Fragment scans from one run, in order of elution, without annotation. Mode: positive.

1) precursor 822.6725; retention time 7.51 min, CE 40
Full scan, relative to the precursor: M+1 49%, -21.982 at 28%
60.0817[6]  86.0972[27]  125.0003[20]  184.0737[100]

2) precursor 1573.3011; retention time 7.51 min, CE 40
125.0003[17]  184.0737[100]  185.0772[6]  815.7010[7]  816.7050[6]

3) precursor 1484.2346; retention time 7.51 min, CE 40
146.9819[10]  654.6166[10]  778.6097[34]  837.6829[100]

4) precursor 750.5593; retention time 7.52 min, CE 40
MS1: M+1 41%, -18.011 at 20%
88.1129[100]

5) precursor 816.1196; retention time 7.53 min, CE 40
60.0817[6]  86.0972[30]  125.0003[22]  184.0737[100]

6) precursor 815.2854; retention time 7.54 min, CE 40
60.0817[6]  86.0973[27]  125.0003[19]  184.0737[100]

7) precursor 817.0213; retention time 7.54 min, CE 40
60.0817[7]  86.0972[29]  125.0002[23]  184.0737[100]  185.0771[13]

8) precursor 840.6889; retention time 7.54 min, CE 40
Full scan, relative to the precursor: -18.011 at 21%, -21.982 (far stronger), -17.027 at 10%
60.0817[7]  71.0738[4]  86.0972[35]  125.0002[20]  184.0737[100]

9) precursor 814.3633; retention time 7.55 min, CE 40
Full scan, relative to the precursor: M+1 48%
60.0817[6]  86.0972[29]  125.0003[19]  184.0737[100]  673.6124[7]

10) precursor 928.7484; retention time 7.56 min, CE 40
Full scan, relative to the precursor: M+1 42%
86.0972[27]  125.0002[19]  184.0737[100]  870.6954[10]

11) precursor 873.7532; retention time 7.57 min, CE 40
86.0972[32]  87.1005[7]  125.0002[23]  184.0737[100]  185.0771[24]  186.0781[15]

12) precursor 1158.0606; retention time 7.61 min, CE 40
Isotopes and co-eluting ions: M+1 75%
577.5179[46]  603.5334[100]

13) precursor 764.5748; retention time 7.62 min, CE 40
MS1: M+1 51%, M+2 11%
60.0817[9]  102.1284[100]

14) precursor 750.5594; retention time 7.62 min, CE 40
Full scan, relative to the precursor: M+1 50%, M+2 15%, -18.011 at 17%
88.1129[100]

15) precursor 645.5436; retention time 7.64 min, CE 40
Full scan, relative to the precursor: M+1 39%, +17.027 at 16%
55.0551[4]  57.0708[6]  67.0552[4]  69.0708[5]  71.0865[6]  79.0552[3]  81.0708[4]  83.0865[4]  95.0860[4]  645.5428[100]

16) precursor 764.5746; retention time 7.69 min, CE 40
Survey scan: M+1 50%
60.0817[9]  102.1284[100]

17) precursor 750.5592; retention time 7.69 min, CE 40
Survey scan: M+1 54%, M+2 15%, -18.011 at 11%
88.1129[100]  102.1284[4]

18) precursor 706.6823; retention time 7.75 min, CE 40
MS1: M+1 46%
59.0613[100]

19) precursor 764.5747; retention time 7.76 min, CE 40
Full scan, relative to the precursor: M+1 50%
60.0817[9]  102.1283[100]

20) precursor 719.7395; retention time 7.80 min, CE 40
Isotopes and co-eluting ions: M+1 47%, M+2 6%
88.1129[100]

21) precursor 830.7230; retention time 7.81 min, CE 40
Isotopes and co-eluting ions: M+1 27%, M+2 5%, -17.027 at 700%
60.0817[6]  86.0972[28]  125.0003[21]  184.0737[100]  185.0771[14]

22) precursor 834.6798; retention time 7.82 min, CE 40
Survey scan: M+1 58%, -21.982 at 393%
86.0972[1]  125.0011[1]  184.0742[4]  185.0424[2]  185.0785[1]  203.0535[3]  301.7756[2]  301.8150[2]  664.0260[1]  834.6812[100]

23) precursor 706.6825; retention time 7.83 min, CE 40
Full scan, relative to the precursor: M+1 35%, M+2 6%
59.0613[100]  74.0973[6]  184.0738[4]

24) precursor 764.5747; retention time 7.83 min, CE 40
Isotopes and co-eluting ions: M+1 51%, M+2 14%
60.0817[9]  102.1284[100]

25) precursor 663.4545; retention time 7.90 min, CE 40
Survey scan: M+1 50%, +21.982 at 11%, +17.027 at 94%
57.0708[62]  147.1170[8]  251.0476[15]  327.0784[100]  383.1410[65]  439.2039[74]  495.2672[59]  551.3304[65]  607.3933[51]  663.4571[11]

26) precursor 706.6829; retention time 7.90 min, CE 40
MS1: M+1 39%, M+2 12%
59.0613[100]

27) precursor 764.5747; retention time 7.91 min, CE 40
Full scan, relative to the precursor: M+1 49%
60.0817[8]  102.1284[100]

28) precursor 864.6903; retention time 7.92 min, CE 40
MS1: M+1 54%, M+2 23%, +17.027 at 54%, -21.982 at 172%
88.1132[7]  102.1287[5]  184.0744[4]  216.1076[3]  284.2038[3]  301.7834[4]  484.3301[8]  702.6137[3]  864.6920[100]

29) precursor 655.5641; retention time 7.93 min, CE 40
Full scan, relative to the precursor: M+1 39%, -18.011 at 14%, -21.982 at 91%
88.1129[3]  244.2104[3]  301.7867[5]  342.0484[3]  655.5624[100]

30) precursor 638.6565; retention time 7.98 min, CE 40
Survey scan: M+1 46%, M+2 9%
57.0710[5]  60.0818[12]  67.0554[6]  74.0975[7]  81.0710[5]  102.1284[100]  282.2796[8]  301.8126[5]  339.2901[13]  603.5361[10]

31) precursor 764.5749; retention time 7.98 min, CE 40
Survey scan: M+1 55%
60.0817[8]  102.1283[100]

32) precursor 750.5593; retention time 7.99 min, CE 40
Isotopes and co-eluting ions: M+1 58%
88.1128[100]

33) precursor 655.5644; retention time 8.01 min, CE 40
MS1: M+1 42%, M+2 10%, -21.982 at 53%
86.0181[3]  88.1130[3]  128.0581[3]  170.0728[3]  301.8026[8]  307.3145[3]  620.5829[3]  621.3471[3]  648.4390[3]  655.5654[100]

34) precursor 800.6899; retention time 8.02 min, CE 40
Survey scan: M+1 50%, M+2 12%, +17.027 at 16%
60.0818[5]  86.0973[26]  125.0003[17]  184.0738[100]

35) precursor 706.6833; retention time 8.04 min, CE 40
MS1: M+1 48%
59.0613[100]  184.0745[6]  301.8008[4]

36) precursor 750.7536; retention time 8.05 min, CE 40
88.1129[100]  102.1284[8]

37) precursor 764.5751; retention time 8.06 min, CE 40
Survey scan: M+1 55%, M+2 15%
60.0817[9]  102.1284[100]

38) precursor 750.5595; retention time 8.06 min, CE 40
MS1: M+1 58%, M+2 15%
88.1129[100]  102.1284[9]

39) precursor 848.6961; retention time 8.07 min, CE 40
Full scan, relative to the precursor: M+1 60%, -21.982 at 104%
69.0707[5]  88.1129[6]  133.8201[5]  184.0743[11]  186.0592[10]  301.7824[17]  575.4935[5]  577.5183[6]  604.7459[5]  848.6989[100]

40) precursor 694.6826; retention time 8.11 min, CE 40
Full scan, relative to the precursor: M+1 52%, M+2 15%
59.0613[100]  102.1284[21]  301.7915[5]

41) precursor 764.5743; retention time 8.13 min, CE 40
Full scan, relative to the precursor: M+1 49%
60.0817[9]  102.1284[100]

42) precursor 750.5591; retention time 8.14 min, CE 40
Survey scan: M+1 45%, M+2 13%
88.1128[100]

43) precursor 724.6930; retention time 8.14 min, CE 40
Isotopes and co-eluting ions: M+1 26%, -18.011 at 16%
59.0613[100]  88.1128[76]  89.1162[11]  264.2688[5]

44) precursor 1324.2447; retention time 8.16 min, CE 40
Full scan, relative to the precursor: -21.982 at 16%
301.8013[4]  658.6113[100]  659.6150[100]  688.6232[87]  689.6255[93]

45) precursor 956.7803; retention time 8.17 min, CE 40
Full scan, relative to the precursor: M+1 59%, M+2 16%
86.0972[30]  98.9849[4]  125.0002[21]  184.0736[100]  301.7892[6]  898.7233[11]

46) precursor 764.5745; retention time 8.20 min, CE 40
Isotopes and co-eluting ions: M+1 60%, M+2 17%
60.0817[9]  102.1284[100]

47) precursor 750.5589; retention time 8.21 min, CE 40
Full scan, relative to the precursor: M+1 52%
88.1128[100]

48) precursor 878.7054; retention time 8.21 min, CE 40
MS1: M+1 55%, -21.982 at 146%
67.0552[4]  88.1127[8]  102.1285[10]  215.1768[4]  301.7723[6]  301.8106[5]  345.8966[3]  484.3211[4]  619.7668[3]  878.7052[100]

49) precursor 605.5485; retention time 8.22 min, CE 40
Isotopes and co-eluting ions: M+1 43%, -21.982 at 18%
55.0550[4]  57.0708[6]  67.0551[4]  69.0707[6]  71.0864[5]  81.0706[7]  83.0864[5]  95.0866[4]  109.1017[4]  605.5491[100]

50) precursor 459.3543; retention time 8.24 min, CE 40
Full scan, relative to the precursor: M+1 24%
59.0613[100]  301.8026[4]

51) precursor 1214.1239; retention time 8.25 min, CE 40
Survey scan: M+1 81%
605.5493[49]  631.5647[100]

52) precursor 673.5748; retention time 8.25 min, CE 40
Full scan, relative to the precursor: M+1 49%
89.0608[7]  90.9774[7]  301.7848[11]  373.7672[7]  410.2755[8]  586.6465[6]  605.5472[14]  673.5732[100]

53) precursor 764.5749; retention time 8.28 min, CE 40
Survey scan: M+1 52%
60.0817[9]  102.1284[100]

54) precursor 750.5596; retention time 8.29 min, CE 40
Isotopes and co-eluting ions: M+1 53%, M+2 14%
88.1129[100]

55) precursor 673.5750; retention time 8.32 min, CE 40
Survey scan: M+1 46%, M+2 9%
57.0708[3]  59.0614[4]  70.0264[3]  227.8255[3]  284.7493[3]  301.7761[14]  301.8189[6]  333.3727[3]  533.7034[3]  673.5735[100]

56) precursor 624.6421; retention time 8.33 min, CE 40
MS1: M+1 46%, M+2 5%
59.0614[12]  88.1129[100]  301.7751[6]  301.8148[4]

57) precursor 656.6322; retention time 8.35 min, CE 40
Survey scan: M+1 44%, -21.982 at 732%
88.1124[4]  193.0648[3]  262.2535[5]  301.7903[6]  406.3012[3]  455.4388[4]  572.8365[3]  656.6333[100]

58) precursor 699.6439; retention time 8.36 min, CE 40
55.0553[90]  59.0613[62]  69.0710[98]  81.0705[100]  109.1024[61]  179.0814[54]  220.0761[54]  236.9425[62]  301.7940[91]  398.8430[60]

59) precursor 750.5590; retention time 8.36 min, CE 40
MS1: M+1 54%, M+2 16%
88.1129[100]

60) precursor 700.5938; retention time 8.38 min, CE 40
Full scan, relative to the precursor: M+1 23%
55.0552[4]  158.0678[3]  223.0704[4]  301.7708[9]  301.8113[6]  635.8250[4]  648.8769[5]  700.5891[100]

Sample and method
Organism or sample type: Homo sapiens; Rickettsia parkeri
Mass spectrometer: Thermo Q Exactive HF hybrid Orbitrap
This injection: strain: A549; material: A549 cells; time: 4 days; treatment: Rickettsia parkeri infection
Title: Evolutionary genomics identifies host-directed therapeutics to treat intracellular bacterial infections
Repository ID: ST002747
